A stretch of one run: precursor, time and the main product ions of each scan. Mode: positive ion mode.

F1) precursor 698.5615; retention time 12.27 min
"Peak m/z","I"
"108.0842","14"
"123.1099","11"
"127.1059","16"
"133.0803","20"
"159.0291","12"
"165.1238","11"
"226.9442","14"
"309.2744","27"
"337.1077","15"
"383.2317","14"
"387.2534","12"
"389.2221","11"
"411.2446","11"
"413.3098","14"
"415.2865","13"
"416.2826","12"
"631.4659","28"
"695.5141","31"
"695.5767","51"
"696.4487","12"
"696.5815","20"
"698.5584","100"

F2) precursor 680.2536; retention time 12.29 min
"Peak m/z","I"
"283.2571","4"
"337.1033","53"
"338.1055","8"
"365.1344","100"
"366.1368","26"
"367.1378","3"

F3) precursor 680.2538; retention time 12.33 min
"Peak m/z","I"
"337.1023","52"
"338.1070","6"
"365.1343","100"
"366.1358","18"
"367.1407","6"

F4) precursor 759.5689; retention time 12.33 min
"Peak m/z","I"
"115.0718","19"
"117.0878","65"
"157.1184","63"
"175.1305","82"
"186.1168","25"
"233.1710","100"
"273.1825","22"
"291.2113","46"
"349.2504","18"
"389.2517","36"
"409.2645","19"
"438.2841","26"
"445.2273","24"
"447.2918","39"
"505.3335","53"
"621.4145","28"
"679.4615","34"
"680.4642","18"
"737.4999","42"
"757.5464","21"
"757.5884","19"
"759.5756","27"

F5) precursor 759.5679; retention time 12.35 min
"Peak m/z","I"
"99.0756","26"
"115.0707","32"
"117.0880","61"
"157.1165","33"
"175.1310","100"
"186.1205","30"
"215.1469","26"
"233.1716","100"
"244.1635","27"
"291.2137","46"
"349.2512","33"
"389.2517","36"
"447.2943","60"
"467.3060","32"
"505.3335","43"
"563.3730","44"
"621.4172","33"
"622.4257","26"
"679.4660","34"
"680.4613","31"
"737.5029","40"
"757.5476","27"

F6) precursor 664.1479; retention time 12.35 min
"Peak m/z","I"
"87.0364","33"
"117.0862","60"
"175.1284","100"
"186.1118","26"
"215.1664","24"
"233.1753","63"
"291.2141","35"
"310.2816","25"
"311.2885","34"
"325.1899","28"
"331.2153","41"
"349.2567","28"
"365.1436","24"
"380.7504","24"
"389.2564","42"
"438.2821","45"
"447.2908","92"
"496.3294","34"
"505.3320","50"
"563.3788","51"
"621.4120","56"
"661.5134","42"

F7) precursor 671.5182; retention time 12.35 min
"Peak m/z","I"
"149.0961","7"
"205.1854","8"
"226.9628","8"
"293.1712","10"
"309.2697","12"
"365.1375","11"
"385.2524","8"
"387.2460","100"
"403.2469","10"
"479.3676","8"
"496.3377","12"
"563.3885","10"
"636.5915","10"
"667.7956","33"
"668.1069","21"
"668.1536","9"
"668.4569","20"
"668.7955","14"
"668.9359","8"
"669.5010","22"
"669.5762","8"
"671.5208","71"

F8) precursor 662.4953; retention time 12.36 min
"Peak m/z","I"
"117.0889","33"
"157.1201","17"
"175.1351","39"
"226.9487","17"
"233.1763","17"
"243.1576","26"
"273.1932","20"
"309.2776","54"
"310.2822","58"
"311.2896","100"
"312.2978","26"
"313.2014","16"
"360.2438","23"
"365.1337","22"
"380.2506","21"
"389.2487","41"
"505.3276","31"
"563.3736","41"
"564.3677","16"
"612.4176","21"
"659.4990","21"
"660.5185","28"

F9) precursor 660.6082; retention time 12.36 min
"Peak m/z","I"
"135.0746","7"
"160.1378","11"
"183.2158","7"
"201.1611","9"
"249.1061","13"
"250.1741","8"
"289.2813","8"
"309.2750","100"
"310.2737","15"
"311.2921","57"
"319.1832","11"
"330.2060","7"
"331.2036","7"
"345.1926","9"
"365.1299","7"
"374.2374","9"
"459.3796","9"
"505.3304","9"
"619.4946","7"
"621.4240","9"
"622.4161","9"
"657.5174","12"

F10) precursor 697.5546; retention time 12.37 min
"Peak m/z","I"
"100.1081","6"
"149.1010","4"
"181.0415","5"
"201.1580","5"
"205.1204","5"
"253.0812","5"
"256.2307","6"
"257.2352","6"
"283.2558","4"
"383.2281","6"
"387.2467","7"
"398.3828","4"
"401.2281","5"
"413.3078","7"
"455.2959","4"
"627.4382","7"
"677.1038","5"
"677.7783","4"
"680.6092","4"
"695.4388","5"
"695.5776","31"
"697.5557","100"

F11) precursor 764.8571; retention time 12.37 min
"Peak m/z","I"
"99.0755","29"
"117.0893","34"
"157.1198","66"
"175.1290","80"
"186.1189","70"
"233.1744","60"
"244.1581","27"
"291.2155","39"
"331.2123","29"
"380.2399","31"
"409.2650","68"
"409.7685","26"
"447.2966","54"
"467.3061","36"
"496.3310","44"
"505.3321","44"
"554.3720","29"
"563.3728","36"
"621.4160","30"
"679.4496","55"
"680.4659","26"
"764.8518","100"

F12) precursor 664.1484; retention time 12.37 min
"Peak m/z","I"
"117.0870","67"
"175.1285","57"
"186.1200","30"
"233.1709","100"
"267.1530","35"
"291.2143","78"
"311.2891","67"
"312.2931","55"
"313.1973","48"
"326.2052","30"
"331.2011","42"
"365.1315","60"
"380.2592","36"
"389.2489","35"
"409.2705","30"
"447.2935","69"
"505.3346","77"
"541.3893","31"
"561.3563","28"
"563.3867","51"
"621.4215","48"
"661.4935","51"

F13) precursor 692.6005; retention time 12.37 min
"Peak m/z","I"
"109.1240","3"
"134.0986","3"
"135.1159","5"
"165.1482","4"
"227.1751","4"
"232.0682","3"
"255.2273","100"
"256.2293","22"
"272.2796","3"
"273.2587","3"
"280.2089","4"
"283.2596","16"
"284.2709","3"
"285.2744","5"
"297.2793","10"
"298.2767","4"
"303.2293","3"
"309.2680","3"
"379.2585","4"
"409.2713","5"
"689.5101","5"
"692.5938","8"

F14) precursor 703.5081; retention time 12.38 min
"Peak m/z","I"
"166.1195","7"
"187.2271","8"
"223.0507","8"
"226.9451","20"
"243.2019","8"
"264.2681","7"
"267.1464","7"
"282.2919","7"
"291.1966","7"
"307.2617","8"
"309.2750","10"
"310.2789","9"
"311.2920","30"
"365.1346","100"
"391.2441","12"
"417.2701","9"
"591.3935","9"
"687.5652","7"
"687.7980","7"
"700.5528","8"
"701.5349","21"
"703.5094","56"

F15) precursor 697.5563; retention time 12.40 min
"Peak m/z","I"
"167.1054","3"
"181.0476","4"
"181.0804","4"
"235.0530","4"
"253.0693","7"
"255.2271","5"
"256.2240","4"
"267.1551","3"
"283.2563","3"
"300.9505","3"
"309.1301","6"
"337.0826","4"
"385.2393","6"
"413.3016","3"
"415.2929","3"
"512.3339","3"
"561.4986","3"
"627.4315","4"
"694.6103","4"
"694.9427","3"
"695.5871","19"
"697.5582","100"

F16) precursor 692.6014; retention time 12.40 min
"Peak m/z","I"
"255.2292","100"
"256.2302","13"
"283.2615","14"
"297.2765","8"
"371.2569","4"
"379.2520","3"
"525.3439","5"
"627.4360","8"
"667.7901","3"
"688.4606","3"
"690.5651","3"

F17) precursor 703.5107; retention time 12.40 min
"Peak m/z","I"
"79.0540","5"
"95.1051","5"
"117.0875","5"
"135.1086","5"
"136.1169","6"
"201.1606","6"
"226.9507","12"
"267.1453","6"
"287.2016","5"
"302.9628","4"
"307.2570","7"
"309.2767","11"
"311.2946","8"
"349.2948","4"
"365.1339","100"
"496.3487","5"
"591.3590","8"
"591.3940","5"
"636.5463","5"
"682.6066","5"
"701.5207","21"
"703.5142","30"

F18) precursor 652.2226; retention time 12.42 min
"Peak m/z","I"
"256.2335","3"
"337.1031","100"
"338.1065","23"
"339.1089","3"

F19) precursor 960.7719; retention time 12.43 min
"Peak m/z","I"
"109.0875","7"
"127.1078","7"
"175.1093","9"
"191.1515","9"
"226.9543","6"
"267.2218","7"
"275.1903","6"
"309.2770","100"
"310.2777","33"
"311.2866","10"
"337.1010","7"
"365.1290","9"
"396.2619","6"
"433.3334","7"
"615.5084","7"
"792.5961","6"
"895.7274","7"
"933.6613","6"
"958.7088","13"
"958.7675","8"
"958.9840","11"
"960.7581","25"

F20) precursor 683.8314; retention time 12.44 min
"Peak m/z","I"
"115.0708","50"
"117.0848","78"
"175.1324","73"
"186.1214","23"
"197.1134","18"
"215.1452","22"
"233.1722","52"
"244.1626","41"
"337.1027","73"
"338.1082","42"
"365.1346","100"
"366.1380","96"
"367.1461","31"
"389.2469","22"
"438.2942","32"
"447.2874","34"
"505.3309","45"
"563.3726","29"
"621.4221","25"
"666.6393","28"
"679.4656","28"
"681.5652","26"

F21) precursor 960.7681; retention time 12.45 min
"Peak m/z","I"
"135.1136","10"
"161.0943","6"
"177.1229","5"
"268.2161","6"
"291.2610","10"
"297.2960","5"
"309.2776","100"
"310.2832","21"
"353.3015","8"
"362.2083","6"
"365.1332","7"
"445.3301","7"
"487.3317","7"
"514.3939","6"
"523.3850","6"
"686.8074","6"
"745.6360","5"
"805.4774","6"
"956.6960","7"
"957.7614","15"
"958.6887","6"
"960.7734","27"

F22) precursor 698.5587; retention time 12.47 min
"Peak m/z","I"
"132.9806","11"
"179.0643","11"
"181.0510","12"
"206.0368","10"
"233.0708","10"
"253.0680","21"
"283.1794","11"
"283.2628","17"
"284.2671","18"
"307.2334","12"
"337.1046","13"
"379.2557","11"
"401.2682","11"
"411.2617","13"
"415.2977","16"
"474.3090","11"
"677.4745","10"
"695.5204","21"
"695.5818","87"
"696.5248","24"
"696.5866","26"
"698.5622","100"

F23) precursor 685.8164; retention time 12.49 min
"Peak m/z","I"
"115.0690","34"
"157.1171","49"
"175.1292","92"
"186.1179","48"
"215.1427","45"
"233.1700","83"
"244.1593","24"
"248.1604","29"
"273.1868","29"
"291.2125","32"
"331.2079","24"
"389.2501","75"
"409.2577","46"
"438.2844","23"
"447.2895","100"
"471.3702","21"
"496.3288","40"
"505.3332","74"
"563.3726","41"
"621.4173","73"
"679.4819","34"
"680.4695","34"

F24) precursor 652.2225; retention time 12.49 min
"Peak m/z","I"
"255.2314","4"
"337.1030","100"
"338.1062","20"
"339.1084","3"

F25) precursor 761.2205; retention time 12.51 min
"Peak m/z","I"
"117.0865","70"
"157.1171","65"
"175.1286","78"
"176.1326","25"
"186.1216","45"
"197.1111","24"
"233.1701","100"
"244.1637","41"
"273.1852","35"
"291.2117","56"
"302.2036","28"
"349.2560","28"
"389.2456","40"
"438.2870","32"
"438.7843","26"
"447.2934","45"
"467.3063","34"
"505.3293","57"
"563.3726","35"
"621.4211","54"
"679.4628","30"
"737.4947","38"

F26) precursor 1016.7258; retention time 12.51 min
"Peak m/z","I"
"117.0861","22"
"157.1170","33"
"175.1305","43"
"177.1088","12"
"215.1635","13"
"233.1737","32"
"235.1599","12"
"244.1607","17"
"264.1806","13"
"270.7076","16"
"291.2195","19"
"302.2079","14"
"331.2311","14"
"407.2913","14"
"445.2822","13"
"506.3407","13"
"621.4199","15"
"1008.2161","13"
"1013.7453","35"
"1014.2393","22"
"1014.7232","18"
"1016.7333","100"

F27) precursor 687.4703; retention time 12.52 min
"Peak m/z","I"
"117.0878","12"
"175.1299","18"
"186.1202","12"
"233.1709","26"
"273.1867","8"
"313.1946","9"
"351.2219","8"
"389.2493","19"
"438.2892","13"
"438.7901","12"
"447.2926","13"
"467.3099","17"
"496.3278","10"
"505.3306","15"
"525.3465","12"
"563.3749","13"
"564.3884","8"
"621.4183","17"
"622.4268","10"
"679.4536","9"
"685.4343","100"
"687.4628","50"

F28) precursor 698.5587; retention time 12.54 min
"Peak m/z","I"
"128.1092","12"
"159.1064","10"
"171.9915","13"
"226.9615","11"
"254.1748","12"
"255.2160","10"
"256.2291","12"
"281.2132","11"
"307.2627","18"
"309.2779","17"
"387.2491","19"
"389.2318","14"
"393.2052","11"
"401.2445","10"
"435.2590","9"
"440.3760","11"
"467.3079","10"
"558.8938","13"
"695.4869","10"
"695.5687","46"
"696.5737","31"
"698.5603","100"

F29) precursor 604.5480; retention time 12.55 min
"Peak m/z","I"
"117.0881","7"
"123.0734","5"
"124.1166","5"
"149.1289","5"
"186.9919","6"
"205.0438","6"
"205.1131","5"
"207.0629","6"
"235.1286","5"
"255.2306","100"
"256.2328","30"
"282.3160","7"
"283.2685","15"
"291.1702","5"
"293.1397","5"
"325.1920","5"
"341.3114","5"
"365.1357","20"
"367.1393","6"
"376.9294","5"
"601.4393","7"
"602.4722","6"

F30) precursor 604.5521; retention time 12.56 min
"Peak m/z","I"
"144.0104","7"
"149.1352","10"
"189.1639","8"
"197.0732","7"
"203.1684","9"
"205.1265","7"
"209.0757","7"
"255.2296","100"
"256.2249","16"
"261.1096","13"
"264.1258","7"
"283.2607","35"
"284.2626","13"
"289.1036","8"
"297.2766","10"
"315.3048","9"
"338.1270","7"
"365.1335","35"
"366.1325","10"
"436.4819","9"
"471.3729","8"
"550.4408","8"

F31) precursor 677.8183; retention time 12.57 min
"Peak m/z","I"
"175.1291","3"
"337.1022","49"
"338.1036","9"
"365.1331","100"
"366.1369","25"
"551.3281","8"
"607.3889","23"
"608.3990","8"
"663.4512","61"
"664.4562","14"

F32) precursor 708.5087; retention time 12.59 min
"Peak m/z","I"
"365.1345","100"
"366.1357","26"
"495.2698","19"
"496.2714","6"
"551.3270","35"
"552.3339","11"
"553.3299","5"
"607.3880","33"
"608.3924","15"
"609.3967","5"
"663.4482","26"
"664.4573","13"
"665.4700","6"
"705.5485","4"
"706.6118","4"

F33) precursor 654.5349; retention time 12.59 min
"Peak m/z","I"
"283.2585","5"
"309.2762","9"
"317.1701","5"
"318.1742","4"
"337.1025","100"
"338.1046","49"
"339.1051","7"
"340.1227","3"
"651.5580","9"
"652.5542","8"
"654.5378","29"

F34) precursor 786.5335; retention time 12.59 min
"Peak m/z","I"
"83.0609","4"
"124.0836","100"
"125.0791","9"
"125.1025","7"
"167.1019","6"
"183.1448","4"
"197.0771","4"
"219.1532","4"
"226.9516","4"
"234.1169","4"
"262.2482","6"
"263.2598","4"
"307.2665","4"
"351.2854","5"
"355.2858","4"
"445.2303","12"
"526.2819","3"
"764.5226","5"
"783.2162","3"
"783.6063","11"
"784.5771","6"
"784.6218","4"

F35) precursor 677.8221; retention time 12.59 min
"Peak m/z","I"
"337.1026","31"
"338.1068","5"
"365.1337","65"
"366.1361","12"
"495.2598","5"
"551.3283","17"
"552.3273","4"
"607.3902","58"
"608.3922","18"
"663.4518","100"
"664.4567","35"

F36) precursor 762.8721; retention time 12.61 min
"Peak m/z","I"
"99.0753","25"
"100.1077","28"
"115.0719","49"
"117.0886","55"
"157.1194","53"
"175.1320","100"
"186.1219","29"
"233.1729","95"
"234.1787","26"
"244.1612","33"
"438.2896","30"
"447.2873","69"
"467.3156","37"
"496.3290","37"
"505.3393","46"
"525.3498","67"
"563.3790","40"
"621.4162","43"
"663.4482","35"
"679.4561","67"
"737.4922","43"
"738.5079","37"

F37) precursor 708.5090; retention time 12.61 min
"Peak m/z","I"
"129.0500","4"
"173.1325","4"
"226.9465","3"
"365.1350","100"
"366.1354","24"
"495.2650","43"
"496.2716","22"
"551.3256","62"
"552.3279","14"
"553.3478","4"
"583.3939","3"
"607.3902","76"
"608.3945","27"
"609.4011","10"
"663.4554","53"
"664.4583","27"
"665.4617","8"
"666.1906","3"
"686.7926","4"
"687.1376","13"
"705.5448","8"
"706.6357","4"

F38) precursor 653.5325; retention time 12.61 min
"Peak m/z","I"
"317.1736","3"
"337.1031","100"
"338.1049","24"
"339.1081","3"
"651.5518","5"
"653.5331","21"

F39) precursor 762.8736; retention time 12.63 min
"Peak m/z","I"
"99.0774","52"
"100.1066","56"
"117.0873","100"
"157.1211","55"
"175.1305","65"
"215.1416","27"
"233.1722","66"
"286.8597","30"
"291.2115","45"
"389.2518","31"
"438.2877","35"
"447.2913","51"
"467.3065","39"
"505.3308","55"
"506.3415","35"
"554.3741","26"
"583.3876","28"
"621.4202","54"
"679.4600","74"
"692.6092","28"
"737.4949","65"
"738.5073","30"

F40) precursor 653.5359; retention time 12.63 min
"Peak m/z","I"
"337.1035","100"
"338.1062","21"
"339.1096","6"
"651.5482","5"
"653.5299","26"

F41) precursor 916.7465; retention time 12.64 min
"Peak m/z","I"
"101.0905","8"
"133.0946","9"
"171.1132","7"
"189.1224","13"
"201.0874","9"
"229.1581","8"
"251.1578","7"
"254.1439","8"
"275.2603","8"
"288.1775","6"
"309.2788","100"
"310.2786","20"
"362.9112","7"
"365.1302","10"
"490.4033","8"
"617.4554","7"
"818.0376","7"
"887.8127","8"
"913.7026","10"
"914.6956","8"
"914.7524","7"
"916.7525","23"

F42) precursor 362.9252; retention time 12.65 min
"Peak m/z","I"
"105.0297","100"
"106.0308","12"
"106.0574","5"
"150.0226","5"
"163.0760","34"
"164.0753","6"
"307.1909","5"

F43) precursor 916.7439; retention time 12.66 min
"Peak m/z","I"
"123.1148","6"
"131.0674","6"
"149.0567","7"
"195.1368","7"
"203.1373","7"
"207.2069","7"
"226.9489","9"
"257.1985","8"
"284.8713","8"
"309.2778","100"
"310.2840","14"
"311.2814","7"
"353.3015","9"
"365.1306","6"
"474.8525","6"
"679.4611","8"
"848.6472","7"
"853.5973","10"
"913.6890","10"
"913.7761","6"
"914.7409","9"
"916.7480","25"

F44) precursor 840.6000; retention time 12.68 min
"Peak m/z","I"
"99.0769","16"
"115.1063","10"
"117.0865","17"
"157.1197","16"
"175.1273","15"
"204.1528","11"
"233.1731","23"
"299.7257","9"
"302.1987","13"
"311.2917","16"
"364.2491","9"
"430.9146","11"
"438.2861","18"
"505.3313","13"
"621.4182","15"
"705.6094","10"
"706.6298","28"
"737.4803","10"
"836.7194","17"
"837.6642","12"
"838.6361","100"
"838.7216","17"

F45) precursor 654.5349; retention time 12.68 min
"Peak m/z","I"
"317.1717","7"
"337.1013","100"
"338.1064","54"
"339.1098","5"
"651.5498","5"
"652.5556","5"
"654.5359","13"

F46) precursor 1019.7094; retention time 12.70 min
"Peak m/z","I"
"99.0747","12"
"101.0939","13"
"117.0853","18"
"175.1290","17"
"186.1178","18"
"215.1425","20"
"233.1708","27"
"244.1662","20"
"273.1863","20"
"302.2103","13"
"389.2492","17"
"476.3244","13"
"505.3341","21"
"563.3787","14"
"622.4208","12"
"679.4579","21"
"737.4983","17"
"1016.2332","67"
"1016.7296","100"
"1017.2294","66"
"1017.7228","34"
"1019.7201","86"

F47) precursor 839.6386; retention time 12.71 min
"Peak m/z","I"
"97.0097","14"
"159.1369","24"
"175.1296","40"
"182.1212","14"
"233.1462","15"
"233.1714","15"
"244.1669","33"
"291.2093","18"
"292.2319","15"
"311.2916","23"
"350.8613","15"
"370.2651","14"
"447.2828","20"
"525.8583","16"
"609.4263","16"
"795.5436","30"
"797.5332","14"
"836.6344","22"
"836.6995","20"
"837.6234","42"
"837.7200","32"
"839.6406","100"

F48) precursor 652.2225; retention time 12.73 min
"Peak m/z","I"
"337.1017","100"
"338.1055","23"
"339.1097","4"

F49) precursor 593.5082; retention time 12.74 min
"Peak m/z","I"
"105.0681","4"
"135.0796","3"
"209.1109","3"
"219.1393","3"
"277.1363","3"
"283.1671","7"
"283.2611","9"
"284.2682","3"
"285.2624","3"
"307.1915","3"
"309.3246","3"
"310.2976","4"
"337.1113","4"
"337.2606","3"
"358.3129","3"
"365.1383","5"
"366.1415","3"
"590.5603","5"
"591.3731","3"
"591.4919","4"
"591.5444","3"
"593.5107","100"

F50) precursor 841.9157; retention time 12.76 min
"Peak m/z","I"
"115.0738","18"
"157.1165","22"
"176.1333","17"
"177.1418","12"
"191.1767","12"
"217.1803","12"
"227.1912","12"
"233.1723","12"
"323.8970","18"
"331.2351","13"
"345.2681","12"
"380.2387","25"
"438.2833","15"
"467.3033","19"
"525.3633","14"
"563.3846","14"
"795.5377","24"
"838.6357","100"
"839.5754","18"
"839.6470","89"
"840.2648","12"
"841.9252","16"

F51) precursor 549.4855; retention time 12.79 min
"Peak m/z","I"
"177.1257","5"
"195.1010","8"
"204.0731","5"
"206.8892","5"
"225.1310","5"
"232.0733","6"
"255.2354","6"
"276.0864","5"
"283.2408","4"
"309.2758","6"
"337.0968","27"
"351.2219","5"
"365.1338","4"
"365.1852","4"
"415.0097","8"
"461.2603","5"
"549.4863","100"

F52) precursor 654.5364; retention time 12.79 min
"Peak m/z","I"
"317.1706","8"
"337.1022","100"
"338.1065","39"
"371.2535","4"
"651.5443","9"
"652.5563","5"
"654.5358","13"

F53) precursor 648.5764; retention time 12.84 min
"Peak m/z","I"
"255.2304","25"
"283.2619","4"
"297.2771","3"
"337.1022","100"
"338.1058","12"

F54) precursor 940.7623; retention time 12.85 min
"Peak m/z","I"
"99.1121","8"
"133.0815","10"
"158.9597","7"
"177.1102","9"
"193.1214","7"
"226.9514","7"
"259.1463","8"
"283.2602","100"
"284.2638","10"
"315.2824","12"
"321.2354","7"
"351.2469","7"
"355.0895","8"
"529.4230","9"
"595.4678","12"
"936.1636","8"
"936.7795","9"
"937.7169","12"
"937.8262","9"
"938.6823","8"
"938.7322","21"
"940.7559","35"

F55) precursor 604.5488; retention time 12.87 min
"Peak m/z","I"
"112.0851","5"
"123.1145","5"
"157.1059","5"
"159.1118","4"
"195.1238","7"
"230.9748","4"
"255.2285","100"
"256.2306","17"
"257.2358","6"
"261.1064","5"
"261.1481","5"
"261.2252","5"
"267.1661","4"
"283.2610","20"
"284.2597","6"
"302.9773","4"
"303.0176","4"
"337.1045","10"
"340.2912","4"
"342.1197","4"
"365.1296","16"
"523.2609","5"

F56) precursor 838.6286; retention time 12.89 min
"Peak m/z","I"
"117.0866","24"
"161.1306","11"
"175.1276","22"
"226.9491","12"
"252.1119","10"
"311.2894","61"
"312.2942","15"
"362.9246","12"
"407.2955","19"
"438.7889","17"
"447.2906","10"
"467.3125","11"
"467.8362","12"
"496.3305","10"
"526.8632","10"
"554.3705","10"
"670.4737","10"
"737.4892","15"
"795.5231","18"
"834.7030","12"
"835.6414","11"
"838.6291","100"

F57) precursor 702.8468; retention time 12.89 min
"Peak m/z","I"
"117.0859","19"
"158.1184","11"
"202.1655","10"
"205.0336","9"
"217.1539","11"
"226.9490","21"
"267.1540","10"
"273.1810","9"
"291.2156","11"
"307.2551","17"
"308.2633","11"
"311.2989","10"
"365.1331","100"
"389.2522","15"
"430.9224","13"
"447.2910","14"
"466.8053","14"
"467.3129","19"
"496.3206","10"
"563.3712","10"
"619.4211","17"
"621.4130","19"

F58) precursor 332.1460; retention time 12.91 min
"Peak m/z","I"
"77.0359","6"
"91.0478","9"
"105.0289","79"
"105.0557","6"
"106.0334","14"
"149.0569","100"
"149.1540","6"
"150.0580","13"
"186.0978","5"
"240.2744","4"

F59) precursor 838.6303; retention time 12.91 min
"Peak m/z","I"
"108.0812","12"
"117.0874","28"
"176.1248","12"
"233.1790","15"
"351.2271","16"
"362.9366","14"
"389.2433","16"
"430.9064","20"
"445.2853","15"
"467.3176","15"
"491.4175","14"
"524.4138","13"
"563.3570","15"
"572.4070","13"
"621.4196","14"
"679.4714","19"
"680.4415","12"
"737.5046","11"
"835.6379","17"
"835.7468","13"
"836.7131","35"
"838.6334","100"

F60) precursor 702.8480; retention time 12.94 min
"Peak m/z","I"
"117.0815","12"
"157.1192","10"
"163.0751","11"
"175.1326","18"
"226.9471","17"
"233.1713","15"
"262.1913","11"
"266.8354","9"
"273.1797","12"
"291.2129","11"
"311.2896","9"
"349.2546","12"
"365.1339","100"
"389.2592","10"
"409.2581","9"
"445.2729","10"
"447.2961","9"
"503.3101","17"
"563.3752","8"
"619.4085","10"
"699.5524","10"
"700.5450","10"

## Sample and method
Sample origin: Homo sapiens
Instrument: maXis
Study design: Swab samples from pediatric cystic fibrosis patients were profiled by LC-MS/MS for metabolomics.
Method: maXis LC-MS/MS
Clinical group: pediatric cystic fibrosis
Project: Pediatric CF samples
